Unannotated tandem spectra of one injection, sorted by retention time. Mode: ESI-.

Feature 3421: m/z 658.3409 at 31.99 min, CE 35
>50%:
640.353
10-50%:
632.279, 623.358, 622.441, 605.338, 569.262, 561.259, 551.239, 453.333
<10%:
614.354, 600.718, 510.998, 508.781, 444.331

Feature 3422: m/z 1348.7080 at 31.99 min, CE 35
>50%:
1182.625, 881.778
10-50%:
1304.835, 1162.839, 996.571, 959.387, 565.529

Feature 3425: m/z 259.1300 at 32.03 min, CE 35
>50%:
127.941
10-50%:
241.119
<10%:
223.965, 223.109, 215.007

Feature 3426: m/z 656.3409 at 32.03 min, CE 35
>50%:
638.114, 418.376, 250.218
10-50%:
626.529, 612.361, 609.848, 510.106, 494.268, 444.037, 347.347, 329.336, 232.268
<10%:
620.538, 613.470

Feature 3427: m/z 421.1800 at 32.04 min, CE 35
>50%:
259.130
10-50%:
331.233, 259.919
<10%:
394.284, 386.100, 384.980, 377.383, 360.331, 346.977, 333.128, 329.235, 290.318, 272.090, 127.965

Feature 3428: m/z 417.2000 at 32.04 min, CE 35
>50%:
399.220, 355.280
10-50%:
373.217
<10%:
400.349, 381.235, 370.965, 354.346, 312.969, 261.109, 254.906, 244.252, 241.080, 208.210, 130.125

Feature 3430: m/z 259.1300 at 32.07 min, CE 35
>50%:
241.166, 127.927
<10%:
229.145, 225.212, 223.179, 215.023, 203.801, 196.922, 191.006, 181.101, 179.100, 130.080

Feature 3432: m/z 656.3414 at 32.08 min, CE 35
>50%:
444.376, 418.431, 250.226
10-50%:
638.946, 637.529, 612.133, 582.504, 347.216, 329.303, 260.246
<10%:
596.294, 423.485, 422.133, 419.444

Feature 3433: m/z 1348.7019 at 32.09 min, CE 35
>50%:
1325.767, 1055.594
10-50%:
1329.742, 1285.559, 1179.797, 1155.564, 1086.007, 937.841, 752.103

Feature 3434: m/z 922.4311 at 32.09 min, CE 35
>50%:
904.411
10-50%:
887.508, 886.392, 807.537, 789.548
<10%:
905.481, 874.588, 832.205, 749.541, 723.688, 678.271, 624.918

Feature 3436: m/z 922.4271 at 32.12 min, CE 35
>50%:
904.427
10-50%:
887.503
<10%:
905.544, 900.204, 886.437, 874.510, 869.196, 855.996, 852.642, 807.474, 789.540, 721.350, 287.031

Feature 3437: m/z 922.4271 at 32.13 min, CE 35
>50%:
905.460
10-50%:
904.610, 888.452, 887.310, 808.523
<10%:
906.590, 891.842, 879.524, 875.512, 858.940, 826.863, 807.388, 789.943, 750.679

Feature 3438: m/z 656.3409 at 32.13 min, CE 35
>50%:
444.413, 418.425, 250.068
10-50%:
626.170, 620.996, 612.344, 610.709, 595.498, 453.090, 329.325, 308.173, 250.937
<10%:
638.326, 346.748

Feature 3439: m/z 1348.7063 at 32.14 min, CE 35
>50%:
1066.323
10-50%:
1330.521, 1116.645

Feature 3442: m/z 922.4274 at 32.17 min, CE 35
>50%:
904.538
10-50%:
887.533
<10%:
905.606, 886.429, 874.568, 869.666, 857.503, 807.513, 789.466, 767.353, 749.600, 607.370

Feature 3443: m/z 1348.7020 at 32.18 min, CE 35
>50%:
1330.602, 1318.545, 1315.682, 1221.677, 1134.263
10-50%:
1326.291, 1286.109, 1116.306, 930.588, 921.665, 768.294

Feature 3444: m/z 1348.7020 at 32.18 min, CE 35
>50%:
1327.550, 1326.833, 1318.242, 1316.804, 1237.256
10-50%:
1285.446, 1216.796, 1171.729, 1119.535, 959.426, 591.836

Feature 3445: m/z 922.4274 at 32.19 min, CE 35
>50%:
905.536
10-50%:
904.417, 888.490, 887.444
<10%:
901.432, 875.710, 874.686, 808.591, 794.666, 790.560, 789.523, 654.543, 573.205, 532.384

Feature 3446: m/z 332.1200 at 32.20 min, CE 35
>50%:
314.182
10-50%:
288.204, 202.979, 185.048
<10%:
296.100, 286.123, 270.238, 168.194, 158.985, 128.015

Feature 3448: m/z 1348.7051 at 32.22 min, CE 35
>50%:
1331.917, 949.339

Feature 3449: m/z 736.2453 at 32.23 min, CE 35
>50%:
718.311
<10%:
711.079, 706.382, 700.141, 688.244, 646.043, 607.609, 589.270, 582.807, 569.190, 526.337, 485.189, 458.346, 242.834

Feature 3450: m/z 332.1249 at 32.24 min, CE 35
>50%:
314.200
10-50%:
288.184, 203.088, 184.962
<10%:
296.137, 287.176, 270.182, 234.206, 141.128, 127.984

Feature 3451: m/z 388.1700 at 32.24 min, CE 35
>50%:
241.105
10-50%:
370.220, 352.068, 128.086
<10%:
357.991, 344.343, 308.233, 301.065, 299.220, 298.047, 259.164, 257.115, 239.112, 197.159

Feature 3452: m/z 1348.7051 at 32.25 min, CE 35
>50%:
1327.951, 1297.651, 844.194
10-50%:
1331.986, 1306.696, 682.653
<10%:
1024.394

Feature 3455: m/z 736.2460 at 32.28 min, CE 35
>50%:
718.315
10-50%:
526.333
<10%:
706.295, 700.245, 697.503, 688.464, 589.482, 496.126, 490.103, 485.207, 458.256, 402.236, 347.190, 314.128

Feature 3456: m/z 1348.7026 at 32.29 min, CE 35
>50%:
1331.467, 1323.977, 1320.161, 1205.194
10-50%:
1313.821, 1312.881, 1235.740, 1207.834, 1204.500, 914.306, 874.445, 770.391, 460.973

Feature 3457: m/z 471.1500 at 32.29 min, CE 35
>50%:
398.168
10-50%:
454.170
<10%:
463.414, 453.289, 452.481, 436.106, 433.140, 427.157, 425.010, 398.835, 326.221, 306.134

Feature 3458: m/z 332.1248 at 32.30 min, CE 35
>50%:
314.224, 203.129
10-50%:
288.283, 185.038, 127.974
<10%:
296.170, 290.187, 289.259, 270.201, 259.161, 254.060, 242.019, 233.046, 166.998

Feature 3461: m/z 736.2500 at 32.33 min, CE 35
>50%:
718.379
10-50%:
607.151
<10%:
726.473, 719.510, 700.256, 690.022, 688.345, 682.751, 617.777, 589.325, 569.220, 526.241, 485.360, 300.135

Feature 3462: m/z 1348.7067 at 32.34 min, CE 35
>50%:
1024.534, 627.282

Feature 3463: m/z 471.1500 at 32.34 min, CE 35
>50%:
398.300
10-50%:
454.248, 453.118, 436.151
<10%:
452.220, 435.135, 433.286, 428.483, 426.119, 425.223, 386.939, 356.034, 308.298, 271.337

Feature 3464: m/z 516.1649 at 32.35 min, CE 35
>50%:
306.094
10-50%:
498.316
<10%:
494.169, 481.495, 471.431, 470.295, 447.835, 427.958, 426.057, 418.435, 396.171, 360.250, 272.030, 259.942

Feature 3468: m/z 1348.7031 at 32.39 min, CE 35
>50%:
1332.491, 1259.356
10-50%:
1333.521, 1061.140, 936.478, 935.402, 666.419

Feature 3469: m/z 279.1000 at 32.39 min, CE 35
>50%:
261.106
<10%:
262.125, 243.110, 235.149, 233.101, 220.938, 164.065

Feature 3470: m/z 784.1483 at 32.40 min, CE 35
>50%:
438.280, 437.222
10-50%:
768.436, 767.350, 752.324, 741.688, 695.855, 654.506, 439.244, 356.244
<10%:
670.566, 626.025, 348.185, 347.119

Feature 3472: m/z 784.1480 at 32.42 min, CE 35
>50%:
437.181
10-50%:
438.217, 347.148, 346.147
<10%:
775.371, 768.490, 767.391, 766.575, 754.750, 751.935, 740.384, 686.047, 683.019, 517.065

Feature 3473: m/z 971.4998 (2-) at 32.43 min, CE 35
>50%:
949.677
10-50%:
947.447, 940.562, 925.631, 876.045, 854.167
<10%:
956.787, 955.930, 953.483, 934.941, 927.450, 825.459, 820.128, 681.458

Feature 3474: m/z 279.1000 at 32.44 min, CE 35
>50%:
261.142
<10%:
234.971, 232.908, 165.079, 164.055

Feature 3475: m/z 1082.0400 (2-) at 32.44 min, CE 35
>50%:
1412.805, 1244.625, 1050.954, 653.381
10-50%:
1509.772, 1413.837, 1061.263, 1051.863, 1024.856, 998.068, 960.017, 733.345, 705.900, 635.408

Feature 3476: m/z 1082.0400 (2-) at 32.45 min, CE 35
>50%:
1413.662, 1412.683, 1244.713, 733.371, 653.392
10-50%:
1245.658, 1064.809, 1061.418, 1060.223, 1050.814, 1024.815, 998.527, 636.362, 635.331

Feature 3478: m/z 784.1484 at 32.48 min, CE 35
>50%:
437.135
10-50%:
438.147, 347.196, 346.196
<10%:
769.501, 767.357, 766.376, 762.405, 740.946, 695.098, 629.996, 548.622, 517.290, 468.535

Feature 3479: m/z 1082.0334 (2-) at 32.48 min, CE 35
>50%:
1998.681
10-50%:
1412.708
<10%:
1997.749, 1413.807, 1245.650, 1244.577, 1064.709, 1051.165, 1024.999, 998.227, 733.346, 654.592, 653.363, 635.427

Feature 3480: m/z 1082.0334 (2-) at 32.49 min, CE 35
>50%:
1412.616, 1244.711, 653.292
10-50%:
1413.919, 1395.523, 1342.026, 1246.026, 1202.953, 1050.661, 1024.783, 998.035, 733.289, 635.305
<10%:
734.364

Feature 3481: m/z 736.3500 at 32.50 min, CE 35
>50%:
718.385
10-50%:
727.073, 714.873, 710.329, 607.362, 589.281, 526.229
<10%:
706.434, 699.619, 685.455, 671.862, 655.892, 508.264, 421.363

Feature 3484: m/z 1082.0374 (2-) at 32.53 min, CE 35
>50%:
1412.658, 1244.585
10-50%:
1413.882, 1245.686, 1064.669, 1024.642, 998.463, 751.297, 734.258, 733.346, 654.460, 653.410, 636.432, 635.355

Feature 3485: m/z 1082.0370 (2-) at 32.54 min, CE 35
>50%:
1414.786, 1413.780, 1412.805, 1244.613, 653.420
10-50%:
1510.610, 1245.772, 1064.376, 1024.847, 998.385, 733.365, 654.360, 636.360, 635.321

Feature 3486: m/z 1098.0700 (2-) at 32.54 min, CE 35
>50%:
1065.828
10-50%:
1622.717, 1621.704, 1314.754, 1082.750, 1079.986, 1050.852, 819.905, 556.567, 555.494
<10%:
1066.811, 1057.655, 1041.692, 880.613

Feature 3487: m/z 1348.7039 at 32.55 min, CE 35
>50%:
1330.399
10-50%:
1324.342, 1317.227, 1251.003, 1236.400, 1202.993, 1202.351, 1087.060, 1071.939, 1056.843
<10%:
1304.801, 1278.050, 1211.366

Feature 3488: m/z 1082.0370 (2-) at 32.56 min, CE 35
>50%:
1970.458
10-50%:
1412.661
<10%:
1999.251, 1413.689, 1245.585, 1244.620, 1061.070, 1024.603, 998.031, 940.432, 734.335, 733.367, 653.341, 635.436

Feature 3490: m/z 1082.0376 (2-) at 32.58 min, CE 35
>50%:
1413.704, 1412.818, 1245.803, 653.411
10-50%:
1414.766, 1244.674, 1064.606, 1024.939, 998.142, 734.414, 733.314, 654.551, 636.260, 635.339

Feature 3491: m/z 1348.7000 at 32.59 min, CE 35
>50%:
1324.177, 1294.357, 1133.964
10-50%:
1330.884, 1250.904, 1249.156, 1233.993

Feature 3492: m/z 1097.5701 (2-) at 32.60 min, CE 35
>50%:
1621.633, 1082.878, 1065.789, 555.514
10-50%:
1918.099, 1622.818, 1591.776, 1558.705, 1557.736, 1314.504, 1079.757, 1073.707, 556.479
<10%:
1051.149

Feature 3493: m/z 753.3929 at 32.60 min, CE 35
>50%:
744.091, 735.499, 515.327, 444.447, 250.103
10-50%:
713.132, 657.460, 656.269, 654.771, 526.383, 512.683, 502.752, 500.204, 494.300

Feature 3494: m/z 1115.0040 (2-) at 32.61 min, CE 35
>50%:
1096.949
10-50%:
863.100
<10%:
1412.766, 1332.633, 1097.902, 1089.653, 1088.030, 1081.935, 1078.799, 1049.040, 910.193, 879.540, 641.457, 484.431

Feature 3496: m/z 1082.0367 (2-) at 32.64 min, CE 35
>50%:
1413.727, 1412.619, 1245.639, 653.405
10-50%:
1414.694, 1244.611, 1064.839, 1024.831, 998.452, 734.374, 733.265, 654.295, 636.554, 635.381

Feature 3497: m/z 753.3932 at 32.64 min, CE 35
>50%:
515.407, 250.239
10-50%:
744.516, 735.083, 666.138, 664.936, 559.416, 444.328, 405.318
<10%:
734.378, 707.551, 631.358, 462.457, 427.389

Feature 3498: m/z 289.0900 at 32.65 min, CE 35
>50%:
127.948
10-50%:
270.948, 255.215, 215.104, 171.002, 154.093
<10%:
257.011, 253.031, 245.115, 231.111, 208.198, 196.928, 195.076, 177.099

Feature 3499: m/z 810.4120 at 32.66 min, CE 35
>50%:
695.473, 651.569
10-50%:
792.826, 792.139, 787.998, 766.593, 681.677, 612.522, 583.398, 566.635, 558.316
<10%:
785.627, 341.194, 289.936

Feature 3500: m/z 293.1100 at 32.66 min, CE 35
>50%:
275.189
<10%:
263.145, 257.880, 249.213, 247.129, 235.172, 231.085, 225.254, 187.026, 179.979, 164.045, 161.810, 129.097, 127.002

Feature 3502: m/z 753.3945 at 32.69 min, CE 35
>50%:
515.304, 250.101
10-50%:
743.926, 444.304
<10%:
735.648, 735.012, 730.734, 717.083, 664.455, 655.360, 559.324, 549.137, 501.101, 405.316

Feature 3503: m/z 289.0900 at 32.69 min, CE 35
>50%:
127.904
10-50%:
271.075, 255.184, 215.016, 154.016
<10%:
252.991, 245.093, 242.979, 201.118, 199.130, 184.928, 172.965, 171.058, 159.943

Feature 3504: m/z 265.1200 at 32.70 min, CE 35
>50%:
221.113
<10%:
247.074

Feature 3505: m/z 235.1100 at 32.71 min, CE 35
>50%:
146.994, 86.977
10-50%:
217.044, 191.139, 163.981
<10%:
201.219, 192.027, 169.202, 144.082, 126.970, 102.999

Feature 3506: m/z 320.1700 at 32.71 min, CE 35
>50%:
303.232, 291.808, 284.008, 276.049, 274.026, 260.112, 239.959, 235.203
10-50%:
301.173, 245.146, 229.927, 218.944, 178.923, 131.092

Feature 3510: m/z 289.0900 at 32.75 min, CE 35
>50%:
127.947
10-50%:
271.035, 255.078, 215.010, 171.098
<10%:
272.050, 252.903, 243.088, 196.954, 195.041, 189.878, 153.992, 152.962, 145.034

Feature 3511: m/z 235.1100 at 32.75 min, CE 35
>50%:
163.994, 147.025
10-50%:
191.094, 86.964
<10%:
217.061, 206.900, 103.050

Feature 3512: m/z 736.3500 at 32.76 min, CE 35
>50%:
718.345, 692.518
10-50%:
607.340, 589.272, 526.219
<10%:
718.968, 714.557, 700.217, 697.925, 675.661, 660.520, 421.151, 379.375, 209.073

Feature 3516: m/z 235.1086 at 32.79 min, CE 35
>50%:
146.933
10-50%:
191.153, 164.012, 86.973
<10%:
217.059, 198.940, 175.099, 102.945, 98.982

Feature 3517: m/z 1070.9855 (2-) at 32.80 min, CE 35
>50%:
1053.557, 1052.938
10-50%:
1982.053, 1044.994, 1044.223, 819.517
<10%:
1903.835, 1244.520, 1227.688, 1047.076, 932.009, 781.306, 580.637, 484.248

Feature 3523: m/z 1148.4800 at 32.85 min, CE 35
>50%:
1104.558
10-50%:
1129.922, 1086.432, 987.541
<10%:
1130.804, 1115.210, 1101.921, 1074.871, 1060.539, 1030.590, 1010.165, 988.343, 985.633, 943.440

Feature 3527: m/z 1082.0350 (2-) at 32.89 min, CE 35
>50%:
1412.729, 1244.646, 653.367
10-50%:
1414.745, 1413.808, 1245.616, 1064.401, 1025.110, 997.961, 733.409, 654.315, 636.402, 635.367, 524.325

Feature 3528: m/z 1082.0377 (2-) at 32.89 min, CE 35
>50%:
1412.721, 1244.707
10-50%:
1936.315, 1413.688, 1412.085, 1245.743, 1024.783, 998.097, 733.317, 654.347, 653.383, 635.258
<10%:
1065.134, 807.465

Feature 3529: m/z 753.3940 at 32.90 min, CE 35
>50%:
735.995, 516.384, 445.470, 250.152
10-50%:
744.633, 736.795, 710.425, 601.592, 560.387, 515.409, 444.660, 406.381, 251.185, 222.024

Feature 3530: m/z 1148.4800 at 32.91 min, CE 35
>50%:
1104.474
10-50%:
1130.595, 1129.894, 1086.463, 987.587
<10%:
1124.786, 1117.463, 1107.964, 1074.589, 1042.380, 988.547, 979.337, 953.405, 800.559

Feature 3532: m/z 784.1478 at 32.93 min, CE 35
>50%:
437.149
10-50%:
438.230, 346.099
<10%:
767.527, 763.072, 517.201, 408.210, 347.149

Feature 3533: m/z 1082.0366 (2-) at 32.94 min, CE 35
>50%:
1978.848
10-50%:
1995.837, 1412.866, 653.400
<10%:
1413.854, 1245.715, 1244.628, 1024.734, 998.212, 989.239, 751.334, 733.443, 636.429, 635.299

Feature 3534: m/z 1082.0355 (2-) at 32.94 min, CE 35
>50%:
1412.641, 1244.702, 653.445
10-50%:
1986.540, 1413.759, 1065.013, 1050.981, 1043.613, 1025.253, 1024.548, 998.267, 733.297, 636.404, 635.387

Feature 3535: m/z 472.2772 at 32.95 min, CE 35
>50%:
454.338, 437.323
<10%:
455.284, 436.142, 430.420, 429.151, 428.263, 425.941, 404.170, 357.423, 311.148, 306.203, 292.992, 286.195

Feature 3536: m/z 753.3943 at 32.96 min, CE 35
>50%:
250.145
10-50%:
744.999, 736.264, 719.044, 516.296, 515.395, 445.185, 444.353, 251.290
<10%:
710.298, 691.274, 574.479, 462.329, 405.390

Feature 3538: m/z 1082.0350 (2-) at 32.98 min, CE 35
>50%:
1413.714, 1412.676, 1244.658, 653.356
10-50%:
1245.560, 1061.090, 1024.494, 998.764, 807.981, 734.510, 733.354, 654.370, 636.373, 635.442

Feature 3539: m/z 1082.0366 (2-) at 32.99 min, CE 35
>50%:
1412.683, 1244.597, 653.383
10-50%:
1413.770, 1245.628, 1059.611, 1024.606, 998.618, 998.007, 931.982, 733.513, 636.291, 635.385, 524.497

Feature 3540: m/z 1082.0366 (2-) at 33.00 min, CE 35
>50%:
1413.767, 1412.869, 653.374
10-50%:
1414.747, 1246.740, 1245.875, 1244.868, 1025.929, 734.203, 733.331, 654.363, 636.511, 635.406, 524.431

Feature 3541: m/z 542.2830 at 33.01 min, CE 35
>50%:
413.375
10-50%:
533.358, 524.297, 512.426, 455.287, 437.280, 383.214, 242.114
<10%:
534.010, 498.462, 496.152, 494.445, 484.401, 480.540

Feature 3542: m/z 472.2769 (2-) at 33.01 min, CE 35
>50%:
454.284, 437.244
<10%:
455.364, 441.369, 440.218, 437.876, 426.373, 410.329, 357.135, 337.251, 306.360, 276.836, 272.225, 209.835

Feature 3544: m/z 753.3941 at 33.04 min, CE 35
>50%:
515.373, 250.230
10-50%:
744.368, 735.374, 601.966, 559.547, 444.428, 405.413
<10%:
709.225, 674.562, 638.485, 573.211, 440.344, 347.173

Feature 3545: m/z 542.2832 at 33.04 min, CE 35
>50%:
413.345
10-50%:
524.378, 512.402, 480.420, 455.393, 437.382, 242.180
<10%:
534.277, 533.626, 525.315, 506.176, 494.469, 393.321, 383.248

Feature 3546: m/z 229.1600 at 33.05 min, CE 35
>50%:
185.188, 129.984
<10%:
211.092, 209.006, 167.116, 115.007

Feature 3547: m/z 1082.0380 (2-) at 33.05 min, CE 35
>50%:
1413.651, 998.749, 653.413
10-50%:
1414.804, 1412.498, 1246.898, 1245.821, 1244.781, 1025.449, 734.490, 733.344, 654.377, 636.349, 635.316

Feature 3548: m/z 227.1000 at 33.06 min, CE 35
>50%:
183.040
<10%:
208.957, 181.086, 155.105, 111.935

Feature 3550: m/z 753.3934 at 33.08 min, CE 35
>50%:
515.404, 250.094
10-50%:
559.137, 444.250, 405.252
<10%:
744.971, 744.275, 732.239, 729.655, 675.405, 549.149, 461.812, 329.317, 308.353

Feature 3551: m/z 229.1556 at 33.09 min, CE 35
>50%:
185.079, 130.052
<10%:
211.034, 114.971, 113.927

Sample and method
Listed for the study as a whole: food metagenome, blank sample
MS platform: LTQ-FT (Thermo Fisher Scientific)
Sample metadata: organism: food metagenome; food: Pork sausage Vienna
Data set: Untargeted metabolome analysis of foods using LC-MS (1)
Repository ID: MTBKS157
